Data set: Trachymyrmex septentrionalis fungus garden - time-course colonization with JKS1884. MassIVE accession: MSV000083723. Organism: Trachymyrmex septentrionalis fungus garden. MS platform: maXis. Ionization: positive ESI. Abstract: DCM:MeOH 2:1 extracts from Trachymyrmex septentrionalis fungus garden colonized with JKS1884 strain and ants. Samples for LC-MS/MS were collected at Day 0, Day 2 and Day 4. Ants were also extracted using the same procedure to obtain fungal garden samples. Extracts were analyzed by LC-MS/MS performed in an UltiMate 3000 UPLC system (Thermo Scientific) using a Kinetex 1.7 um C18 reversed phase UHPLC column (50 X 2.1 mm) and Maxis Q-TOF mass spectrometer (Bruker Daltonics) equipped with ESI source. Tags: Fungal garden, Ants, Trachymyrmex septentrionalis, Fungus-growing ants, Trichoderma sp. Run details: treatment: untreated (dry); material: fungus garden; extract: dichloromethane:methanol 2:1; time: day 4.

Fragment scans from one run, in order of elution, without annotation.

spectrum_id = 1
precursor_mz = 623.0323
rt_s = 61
m/e           Rel. Int. (%)
287.9481      4
289.9438      6
291.9381      5
311.9457      4
331.9530      12
333.9472      4
351.9575      8
352.9444      4
353.9564      5
393.9687      24
395.9643      4
413.9761      12
415.9723      13
455.9865      19
457.9832      6
475.9923      25
477.9881      43
478.9863      6
540.0055      100
541.0103      11
558.0161      35
559.0200      5
623.0319      95
//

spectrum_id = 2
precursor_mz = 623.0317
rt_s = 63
m/e           Rel. Int. (%)
269.9353      4
287.9476      4
289.9434      7
291.9371      4
329.9597      4
331.9533      12
351.9596      9
353.9546      5
373.9627      4
393.9698      20
395.9643      4
413.9754      15
415.9717      13
455.9866      20
457.9843      7
475.9922      22
477.9891      42
478.9822      4
540.0057      100
541.0069      11
558.0167      38
559.0221      4
623.0322      99
//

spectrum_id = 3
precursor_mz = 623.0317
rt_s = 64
m/e           Rel. Int. (%)
125.9942      4
269.9369      5
287.9473      4
289.9432      7
290.9261      4
311.9470      4
329.9593      3
331.9532      12
333.9494      4
351.9588      8
353.9554      5
373.9637      4
393.9704      22
395.9652      4
413.9763      15
415.9727      12
455.9872      20
457.9815      6
475.9936      26
477.9886      39
478.9856      5
540.0057      100
541.0098      12
558.0173      33
559.0200      4
623.0320      93
//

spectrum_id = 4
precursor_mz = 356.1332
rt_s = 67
m/e           Rel. Int. (%)
103.0544      2
105.0738      11
115.0398      5
117.0800      3
129.0695      4
130.0687      15
132.0826      100
133.0519      24
133.0855      9
145.0527      3
152.1050      4
155.0836      5
169.1380      4
178.0887      32
179.0935      4
196.1448      7
197.0975      3
197.1287      9
201.1288      3
214.1582      9
215.1121      3
215.1416      3
264.1204      4
292.1186      14
293.1211      3
296.0679      2
310.1260      5
311.1261      3
//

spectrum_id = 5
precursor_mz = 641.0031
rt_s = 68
m/e           Rel. Int. (%)
140.0661      11
172.0599      15
213.1244      10
215.0200      13
266.0817      10
309.1638      13
338.0772      10
352.0602      10
371.1420      11
384.0788      14
387.1530      13
399.0022      11
408.1891      12
430.0959      10
439.1509      11
526.1758      10
540.0165      11
602.0182      100
619.9487      12
622.0273      12
//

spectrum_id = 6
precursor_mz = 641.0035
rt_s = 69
m/e           Rel. Int. (%)
132.0998      7
199.0948      6
200.0521      7
200.2075      7
213.1315      7
216.1328      6
257.1428      6
262.1281      7
283.1113      6
306.1342      8
313.2030      7
323.0328      8
326.1744      8
327.0521      9
339.1375      8
347.0976      6
351.1443      7
356.1282      7
377.0527      7
379.1209      6
422.0492      7
441.0332      6
455.9931      8
518.0035      10
539.9677      9
582.0209      9
602.0230      100
604.0318      9
//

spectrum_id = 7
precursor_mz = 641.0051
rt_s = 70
m/e           Rel. Int. (%)
120.0816      9
168.0211      10
168.0651      9
185.0817      9
235.0954      11
243.0369      13
281.1349      11
281.1795      9
283.1095      9
305.0166      9
308.1534      8
319.0668      10
346.2927      8
359.1619      12
367.1082      10
384.2130      9
471.0190      9
478.0405      9
487.1411      12
539.9977      16
542.0232      13
602.0259      100
603.0087      19
//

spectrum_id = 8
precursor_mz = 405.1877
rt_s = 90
m/e           Rel. Int. (%)
102.0571      6
113.1135      7
121.1013      8
128.0737      38
129.0771      6
130.0867      6
132.1077      7
137.1314      9
144.1049      45
156.0858      8
164.0755      7
170.0496      7
185.1629      7
187.1150      7
195.0803      7
198.1312      6
216.1166      10
239.0842      8
241.1483      7
244.1176      10
246.0986      100
260.0882      7
262.1302      76
263.1318      13
276.0605      6
290.0939      6
307.1334      6
405.1831      9
//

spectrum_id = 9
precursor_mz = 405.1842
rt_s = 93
m/e           Rel. Int. (%)
128.0696      20
129.0778      7
130.0888      7
133.0474      9
134.0171      5
144.1030      41
145.1100      10
171.1218      6
189.0637      6
195.0128      5
195.1119      6
213.0801      5
216.1207      9
222.9446      5
225.0859      6
241.1587      16
242.1665      6
244.1189      19
245.1292      9
246.0975      42
247.0948      6
248.1140      7
262.1270      100
263.1299      17
277.0995      5
307.0645      5
317.1236      7
405.1896      7
//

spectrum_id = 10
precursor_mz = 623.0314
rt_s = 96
m/e           Rel. Int. (%)
269.9383      4
287.9466      4
289.9425      6
290.9268      4
291.9395      4
331.9531      12
351.9600      9
353.9561      4
373.9636      4
393.9702      22
413.9758      14
415.9723      14
455.9868      19
457.9809      6
475.9932      22
477.9884      37
478.9876      5
540.0060      99
541.0084      11
558.0165      33
559.0196      4
623.0309      100
//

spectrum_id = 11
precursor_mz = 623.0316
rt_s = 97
m/e           Rel. Int. (%)
125.9938      4
269.9367      4
274.9302      4
287.9485      4
289.9437      7
290.9269      4
291.9373      4
311.9484      3
329.9572      4
331.9520      12
333.9482      4
351.9587      8
353.9531      6
373.9617      4
393.9680      21
395.9672      4
413.9742      16
415.9720      15
455.9863      20
457.9803      7
475.9929      24
477.9877      41
478.9883      5
540.0053      100
541.0078      11
558.0157      34
559.0163      4
623.0317      92
//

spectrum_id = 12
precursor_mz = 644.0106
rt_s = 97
m/e           Rel. Int. (%)
128.0699      5
133.0554      6
219.1002      6
221.0388      5
287.0822      6
298.0273      5
307.1430      10
312.9998      7
331.9586      8
341.1495      5
352.9478      6
368.1807      6
395.0629      6
410.1289      6
417.1352      5
436.0045      7
455.9926      7
481.1048      6
518.0004      10
582.0125      11
584.3516      6
602.0186      71
603.0263      10
603.0781      5
622.0260      6
637.9775      7
641.4708      6
644.0090      100
//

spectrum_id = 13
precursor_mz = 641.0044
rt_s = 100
m/e           Rel. Int. (%)
213.1553      9
228.1328      10
260.1324      10
281.1353      8
294.0887      7
307.0776      7
310.0206      8
311.1771      8
396.1419      7
397.0279      6
402.1986      9
431.0561      7
436.9661      7
517.9836      7
540.0096      18
562.0009      9
581.9982      18
601.9476      9
602.0258      100
603.0295      23
604.0218      7
621.9612      9
638.0073      7
639.2702      8
641.0061      6
//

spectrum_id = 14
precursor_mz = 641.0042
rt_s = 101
m/e           Rel. Int. (%)
155.1151      6
203.1496      4
255.0655      7
255.1229      5
258.0427      5
289.0820      5
303.1093      5
313.1551      5
357.1513      5
393.9699      7
399.1451      5
414.9934      6
484.2017      5
518.0123      7
531.2275      5
539.9988      6
582.0009      9
602.0256      100
603.0270      13
622.0382      7
641.0086      5
//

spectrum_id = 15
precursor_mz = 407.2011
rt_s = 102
m/e           Rel. Int. (%)
107.0890      7
128.0732      35
130.0887      11
133.0487      5
144.1032      57
146.0846      6
148.0787      6
155.9886      5
182.0869      5
198.9998      6
201.0871      7
203.1034      6
214.0751      7
218.1128      6
230.0461      6
231.1304      6
241.1559      8
244.1114      8
245.1109      8
246.0965      34
248.1135      25
249.0762      6
249.1160      7
261.1077      6
262.1284      100
263.1288      6
295.0931      8
405.1839      11
//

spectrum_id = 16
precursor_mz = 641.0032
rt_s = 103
m/e           Rel. Int. (%)
136.0641      5
147.1173      5
181.1054      5
185.1293      6
199.0742      5
202.0572      6
238.1906      6
252.0443      6
260.0828      5
268.9857      7
283.0442      5
289.1093      6
340.1820      5
341.1605      10
355.1294      5
362.1201      4
387.1267      5
390.1648      8
401.0584      6
527.5766      4
539.9989      6
563.0312      5
602.0243      100
603.0164      33
605.0370      5
638.0025      7
640.9960      20
//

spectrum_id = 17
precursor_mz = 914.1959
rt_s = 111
m/e           Rel. Int. (%)
169.0499      3
202.8856      3
203.0674      3
213.1088      3
260.0984      3
289.1364      3
291.1196      3
291.1561      7
293.0977      13
293.1730      100
294.1751      20
295.0437      2
295.0812      6
295.1505      3
295.1878      8
296.1678      3
311.1768      3
401.1718      3
412.1401      3
589.1559      3
622.0467      3
623.0480      2
644.0153      27
681.1373      2
685.6179      4
719.4237      3
798.9133      3
//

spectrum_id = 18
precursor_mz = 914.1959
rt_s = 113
m/e           Rel. Int. (%)
136.0788      11
152.0476      2
265.0659      2
291.1867      3
293.1042      8
293.1715      100
294.1145      2
294.1765      14
295.0807      7
295.1555      17
296.1605      4
323.1453      4
358.1678      2
393.1272      3
407.0708      2
430.1233      2
622.0330      5
644.0073      14
645.0167      2
659.4991      3
699.6304      3
//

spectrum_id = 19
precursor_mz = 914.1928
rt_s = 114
m/e           Rel. Int. (%)
136.0722      4
204.0811      3
218.9142      3
277.1057      3
291.0871      3
291.1226      7
291.1571      11
293.1009      13
293.1706      100
294.1733      25
295.0670      5
295.1273      7
295.1668      9
296.1783      4
352.0026      3
353.0838      3
353.1155      3
467.0667      4
500.1297      3
554.1264      4
599.9407      3
622.0278      5
644.0043      24
645.0464      4
646.0128      3
716.2639      3
719.3186      3
//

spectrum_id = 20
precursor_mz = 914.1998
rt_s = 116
m/e           Rel. Int. (%)
175.1185      3
249.1697      3
290.1568      3
291.1531      4
293.1714      100
294.1735      18
295.0681      3
295.1165      6
295.1642      19
313.9250      2
425.4589      3
433.0513      3
438.0436      3
644.0124      13
705.9965      4
//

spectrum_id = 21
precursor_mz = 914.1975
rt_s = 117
m/e           Rel. Int. (%)
136.0766      19
137.0868      4
143.0331      4
175.0350      4
179.0136      4
235.1019      4
289.1353      4
291.1252      5
291.1558      18
293.1708      100
294.1479      7
294.1783      16
295.0761      14
295.1663      30
296.1658      4
297.1397      4
307.1466      4
309.1234      4
371.1532      3
436.1966      4
477.0271      4
542.1089      6
622.0203      11
644.0062      39
644.0725      4
721.5825      4
751.0925      4
//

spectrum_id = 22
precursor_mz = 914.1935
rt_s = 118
m/e           Rel. Int. (%)
136.0771      15
137.0799      4
291.1211      4
291.1528      6
292.1619      4
293.1707      100
294.1736      26
295.0803      9
295.1182      4
295.1679      27
296.1180      6
296.1703      8
331.2186      4
387.1059      4
469.0088      4
556.0671      3
595.2201      4
622.0405      7
631.1733      4
638.0535      5
639.6591      4
644.0082      27
645.0144      12
645.8482      3
648.1039      4
657.9885      4
668.8423      4
813.8736      5
//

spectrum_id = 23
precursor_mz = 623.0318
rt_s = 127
m/e           Rel. Int. (%)
287.9484      4
289.9437      7
290.9286      4
291.9393      4
329.9587      5
331.9523      12
333.9493      4
351.9591      10
353.9551      6
373.9647      5
393.9694      25
395.9658      5
413.9751      16
415.9712      15
455.9867      21
457.9831      7
475.9929      26
477.9888      41
478.9867      5
540.0054      100
541.0077      12
558.0161      36
559.0178      4
623.0319      97
//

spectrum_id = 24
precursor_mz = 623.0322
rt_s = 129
m/e           Rel. Int. (%)
269.9364      4
287.9456      4
289.9428      6
290.9290      4
291.9400      5
311.9475      4
329.9574      5
331.9532      13
351.9601      11
353.9552      4
373.9651      4
393.9703      23
395.9667      5
413.9770      15
415.9717      15
455.9869      20
457.9817      7
475.9937      25
477.9885      38
478.9881      5
540.0054      100
541.0088      12
558.0154      34
559.0225      4
623.0311      95
//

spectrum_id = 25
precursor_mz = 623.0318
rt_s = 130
m/e           Rel. Int. (%)
269.9384      4
287.9471      4
289.9423      7
290.9276      4
291.9390      5
331.9536      14
333.9468      4
351.9585      8
353.9559      5
373.9645      5
393.9699      24
395.9648      4
413.9763      16
415.9715      15
455.9859      19
457.9825      6
475.9924      23
477.9889      39
478.9898      5
540.0054      100
541.0097      12
558.0151      34
559.0179      4
623.0320      95
//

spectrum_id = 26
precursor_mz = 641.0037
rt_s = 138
m/e           Rel. Int. (%)
171.0704      8
201.1272      8
215.1079      6
229.1116      8
255.1270      10
269.0655      7
279.0913      9
293.0728      7
296.1056      6
301.0759      12
315.0744      7
321.1308      6
324.1870      7
325.0990      8
326.1733      8
361.1635      11
367.1963      12
368.1322      10
370.1670      6
427.1467      7
540.0135      8
541.9963      9
582.0197      13
602.0303      100
603.0206      12
637.9915      7
639.2599      6
639.2980      9
//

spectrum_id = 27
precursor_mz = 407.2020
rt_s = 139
m/e           Rel. Int. (%)
112.0951      4
118.0528      5
119.0381      4
120.0437      4
120.0802      5
130.0872      42
133.0499      3
145.0694      4
155.0541      3
162.0574      3
174.0645      4
176.1200      4
202.1111      4
230.1050      17
231.1094      4
231.1373      4
243.1741      6
244.1147      6
248.0775      4
248.1131      100
249.1187      11
250.1163      5
262.1266      4
307.1523      4
323.1995      3
369.1573      5
379.2154      4
405.1883      7
//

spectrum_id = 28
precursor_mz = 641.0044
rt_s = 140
m/e           Rel. Int. (%)
158.0965      10
189.0907      12
203.0203      10
203.1011      11
213.1316      9
215.1460      9
253.1347      10
287.9449      11
301.0665      14
302.0717      12
305.1276      11
319.0809      11
322.1825      11
323.1560      10
325.1483      10
327.1783      11
330.9935      12
361.1592      18
365.2021      11
369.0301      12
371.1780      10
393.1383      13
414.0683      12
424.1852      10
444.1518      11
540.0044      11
602.0211      100
603.0278      24
//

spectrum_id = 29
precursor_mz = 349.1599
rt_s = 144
m/e           Rel. Int. (%)
100.0619      5
102.0581      11
110.0606      5
117.0729      13
126.0539      11
132.0995      6
144.0710      12
149.0606      6
154.0547      9
157.1052      6
162.0765      23
172.0599      7
173.1415      6
185.0591      5
188.1103      17
190.0718      100
191.0737      22
194.1186      6
203.1116      9
205.0850      7
206.0465      15
209.1113      10
210.0794      6
217.0890      5
219.1380      9
230.1436      6
244.0544      6
267.1260      10
//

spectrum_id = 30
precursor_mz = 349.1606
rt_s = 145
m/e           Rel. Int. (%)
102.0584      11
107.0881      5
116.0341      12
126.0556      9
142.0794      5
144.0646      6
153.0542      5
155.1188      5
159.1204      6
160.0485      5
161.0597      6
162.0766      17
172.0608      11
173.1285      8
178.0493      10
185.1394      5
190.0715      100
191.0718      7
193.1015      5
201.1622      5
207.1040      7
208.1186      8
229.1149      7
235.1119      5
237.0868      5
285.1517      6
288.1437      5
303.1466      8
//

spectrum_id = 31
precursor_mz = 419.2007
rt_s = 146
m/e           Rel. Int. (%)
98.0997       8
99.0473       6
133.0506      64
144.1053      27
152.0482      7
157.1016      7
162.0833      7
170.0604      7
171.0885      7
181.1357      7
187.1121      7
191.1259      12
203.1052      8
204.1459      8
211.1012      7
216.1196      12
217.1290      8
217.1537      9
224.0577      14
240.1298      9
258.1286      31
263.0616      7
276.1457      100
277.1484      15
299.0081      8
310.0453      7
356.2267      7
361.1515      9
//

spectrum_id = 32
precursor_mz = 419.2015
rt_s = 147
m/e           Rel. Int. (%)
98.9774       7
107.0510      8
116.0669      9
120.0842      7
124.0749      8
128.0734      14
132.1075      7
133.0513      94
144.0499      7
144.1044      29
159.0841      7
171.1180      7
176.0513      7
189.0866      8
202.1785      7
213.0850      9
215.1024      8
217.1221      10
227.0899      8
258.1357      28
259.1540      7
276.1438      100
277.1516      16
307.1042      8
321.1273      8
347.0631      8
367.1305      7
419.2041      11
//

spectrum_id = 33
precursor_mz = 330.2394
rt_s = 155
m/e           Rel. Int. (%)
107.0533      10
119.0540      25
120.0822      20
131.0514      8
136.0762      100
137.0761      10
139.0704      8
143.0830      7
149.0609      6
152.1121      6
159.0833      8
159.1163      8
166.0932      7
169.1343      23
173.1278      9
177.0882      7
183.1152      7
185.1647      13
195.1160      7
197.1343      14
199.1483      10
205.0899      7
219.1317      10
229.1221      7
249.1487      8
261.1315      7
268.1849      7
328.1818      10
//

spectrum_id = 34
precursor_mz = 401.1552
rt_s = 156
m/e           Rel. Int. (%)
115.9637      9
123.0807      8
141.1005      8
144.0711      8
144.1059      21
166.0521      8
167.0692      7
171.0794      8
173.0934      12
181.1374      13
187.1120      13
189.1230      14
191.1151      7
198.1086      9
201.0929      10
209.1304      28
220.0981      100
221.1005      16
224.0556      73
225.0566      11
237.1297      9
242.0660      14
255.1233      12
269.1457      8
299.1595      7
383.1443      8
399.1574      8
399.2036      8
//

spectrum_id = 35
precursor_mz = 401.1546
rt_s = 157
m/e           Rel. Int. (%)
98.0655       11
116.0744      9
144.1030      33
147.0786      9
158.1133      10
166.0536      15
171.0456      8
173.1353      16
177.0932      9
178.0499      10
181.1315      8
185.1346      12
187.1427      13
201.1198      8
209.1263      38
213.0729      14
220.0981      100
221.1077      19
224.0549      46
225.0598      13
227.1410      11
237.1213      14
255.1355      8
263.1359      9
337.1395      10
383.1373      16
399.1750      15
399.2152      8
//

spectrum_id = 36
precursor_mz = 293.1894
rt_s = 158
m/e           Rel. Int. (%)
95.0930       3
102.0936      28
120.0814      4
123.1199      25
145.0518      23
153.0813      3
157.1003      3
162.0727      3
163.1047      2
169.9966      2
178.0584      3
181.1128      2
187.1091      4
191.1435      3
193.1403      9
195.0946      3
197.1321      3
201.1404      3
202.0677      4
202.1071      100
203.1114      12
213.1248      3
225.0392      2
228.1206      3
229.1530      4
231.1370      3
284.1945      3
291.1506      3
//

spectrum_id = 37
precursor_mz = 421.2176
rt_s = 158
m/e           Rel. Int. (%)
98.0985       11
115.0406      5
131.0660      5
133.0512      100
134.0561      12
136.0748      6
144.1025      66
149.0757      9
161.0478      6
187.1067      4
202.1102      4
209.1278      8
210.1328      6
216.0853      5
216.1234      4
217.1291      4
224.0571      6
240.1237      4
243.1699      9
244.1161      14
258.1332      21
262.1295      82
263.1339      17
264.1219      6
276.1462      86
277.1467      11
405.1746      6
419.1685      8
//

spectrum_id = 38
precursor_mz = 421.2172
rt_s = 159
m/e           Rel. Int. (%)
98.0981       18
120.0475      5
120.0821      4
133.0519      82
136.0757      6
144.1032      57
145.1071      9
149.0773      9
181.1311      6
187.1068      4
199.0863      5
209.1273      14
216.1240      12
224.0560      10
243.1693      5
244.1154      15
257.1833      4
258.1326      16
262.1289      100
263.1334      10
264.1281      4
276.1458      71
277.1479      11
289.1072      4
293.1196      7
383.1463      8
405.1730      5
419.1814      4
//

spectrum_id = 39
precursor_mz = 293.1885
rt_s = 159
m/e           Rel. Int. (%)
102.0942      40
107.0863      3
119.0874      6
123.1212      19
128.1087      4
132.0782      3
136.0805      4
145.0526      14
146.0546      5
147.1142      3
157.1038      3
174.0985      3
175.0759      6
177.0934      3
184.0934      3
186.0951      3
193.1418      4
197.1418      4
202.1075      100
203.1087      11
213.1326      3
214.0972      4
228.1259      6
229.1218      4
231.0932      3
249.1570      3
257.1374      4
291.1508      4
//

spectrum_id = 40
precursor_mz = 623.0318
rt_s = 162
m/e           Rel. Int. (%)
269.9359      5
287.9462      5
289.9430      8
290.9282      5
291.9392      4
329.9582      5
331.9530      14
333.9473      5
351.9594      8
353.9559      5
373.9628      4
391.9760      4
393.9701      23
395.9663      4
413.9768      15
415.9713      15
455.9870      21
457.9835      5
475.9935      23
477.9885      43
478.9900      6
540.0057      100
541.0094      13
558.0161      34
559.0176      4
623.0318      96
//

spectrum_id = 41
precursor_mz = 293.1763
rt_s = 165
m/e           Rel. Int. (%)
102.0937      19
115.0609      3
123.1191      8
124.1195      3
132.0920      3
137.0647      3
143.0850      2
144.0970      3
145.0509      19
155.0893      3
161.0837      3
166.0565      3
175.1160      4
185.1240      3
187.1128      3
191.1088      3
202.1063      22
207.1340      3
213.1249      4
217.1262      3
228.1269      3
229.0508      3
231.1328      3
248.1648      3
275.1574      8
279.0114      3
291.1587      4
293.1730      100
//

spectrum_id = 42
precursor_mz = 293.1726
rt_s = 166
m/e           Rel. Int. (%)
102.0942      6
105.0689      2
119.0532      2
123.1208      8
134.0791      2
135.0578      2
136.0723      2
145.0534      7
152.1114      2
155.0814      2
156.0935      2
159.0824      3
163.0232      2
168.0991      2
171.1228      2
174.1401      2
189.0883      2
189.1294      2
193.0553      2
201.1551      2
202.1075      14
203.1080      3
211.1140      3
219.1292      2
275.1608      22
276.1623      2
291.1584      6
293.1724      100
//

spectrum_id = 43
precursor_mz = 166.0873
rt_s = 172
m/e           Rel. Int. (%)
102.9755      7
103.0561      42
107.0567      6
117.0740      6
120.0841      100
121.0855      9
124.0916      12
146.0592      6
151.0279      6
//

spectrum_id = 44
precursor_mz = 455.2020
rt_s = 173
m/e           Rel. Int. (%)
98.0996       6
99.0607       3
116.0716      4
119.0328      2
119.0899      4
120.0625      2
120.0842      4
130.0917      5
131.0882      3
133.0513      34
144.1036      31
145.0603      3
145.1050      3
178.0895      7
184.0699      3
211.1109      3
214.1547      3
215.1375      4
216.1249      2
228.1318      8
239.0898      6
244.1169      17
245.1207      3
262.1282      100
263.1326      8
277.1509      2
297.1440      3
331.1564      2
//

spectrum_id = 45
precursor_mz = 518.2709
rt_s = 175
m/e           Rel. Int. (%)
98.0992       3
99.1000       4
116.0716      4
132.0798      4
133.0511      29
144.1039      18
145.1114      2
161.0505      3
185.1732      2
213.1268      3
239.0912      2
244.1177      3
251.1224      2
258.1341      8
262.1279      100
263.1299      11
273.1451      2
276.1445      90
277.1494      9
278.1468      2
304.1461      2
310.1324      3
353.1331      2
375.2110      12
//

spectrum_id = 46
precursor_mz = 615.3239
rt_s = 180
m/e           Rel. Int. (%)
116.0720      3
144.1029      10
173.1287      2
203.1323      2
213.1232      100
214.1254      16
215.1278      3
244.1137      3
262.1267      33
263.1306      8
277.1775      4
293.1310      2
296.1195      4
311.1804      4
317.0993      3
321.1293      2
326.2027      2
349.1602      2
349.1873      2
367.1790      2
375.2162      2
376.2040      3
383.1988      2
//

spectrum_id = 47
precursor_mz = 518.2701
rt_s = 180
m/e           Rel. Int. (%)
133.0516      17
144.1028      8
148.0801      5
149.0841      4
157.1048      3
164.0436      4
173.1330      3
178.0886      4
188.0490      3
193.0458      2
197.0956      3
213.1229      4
219.1350      3
229.1042      2
229.1597      4
235.1042      3
244.1203      8
262.1280      100
263.1328      16
276.1448      3
307.1529      3
308.1160      3
318.0767      3
326.1224      6
349.1945      3
354.1693      3
375.2080      3
473.1977      3
//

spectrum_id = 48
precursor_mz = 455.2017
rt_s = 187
m/e           Rel. Int. (%)
119.0363      5
120.0829      8
130.0671      3
132.0827      62
133.0519      2
133.0850      8
178.0869      100
179.0895      11
200.1407      3
228.1336      3
230.0642      3
250.1030      3
278.1014      18
279.1072      2
291.1706      6
296.1116      91
297.1145      9
298.1212      8
344.1293      5
455.2049      4
//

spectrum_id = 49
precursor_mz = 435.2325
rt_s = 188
m/e           Rel. Int. (%)
98.0994       3
103.0408      2
115.0418      6
133.0510      100
134.0532      7
144.1039      17
155.1208      4
161.0472      2
201.1242      7
202.0723      3
216.1193      2
230.1391      3
257.1874      5
258.1321      23
259.1369      4
276.1435      87
277.1447      12
435.2292      3
//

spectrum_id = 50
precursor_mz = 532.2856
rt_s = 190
m/e           Rel. Int. (%)
116.0727      9
120.0810      2
133.0514      22
134.0563      3
137.0968      2
145.1021      3
158.1144      3
178.0879      6
179.0871      3
183.1495      2
190.0558      2
201.1232      2
213.1228      13
214.1308      4
225.1233      2
227.1392      2
229.1577      2
232.0974      3
245.1105      2
258.1300      7
276.1439      100
277.1440      9
367.1687      2
389.2314      6
//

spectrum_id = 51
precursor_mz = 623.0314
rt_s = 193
m/e           Rel. Int. (%)
125.9945      4
269.9360      3
289.9432      6
290.9257      4
291.9374      4
329.9574      4
331.9535      11
351.9596      8
352.9440      4
353.9552      5
373.9619      3
393.9694      22
395.9657      5
413.9748      16
415.9710      15
455.9860      20
457.9817      6
475.9929      25
477.9888      38
478.9855      5
540.0057      100
541.0080      12
558.0162      35
559.0223      4
623.0314      92
//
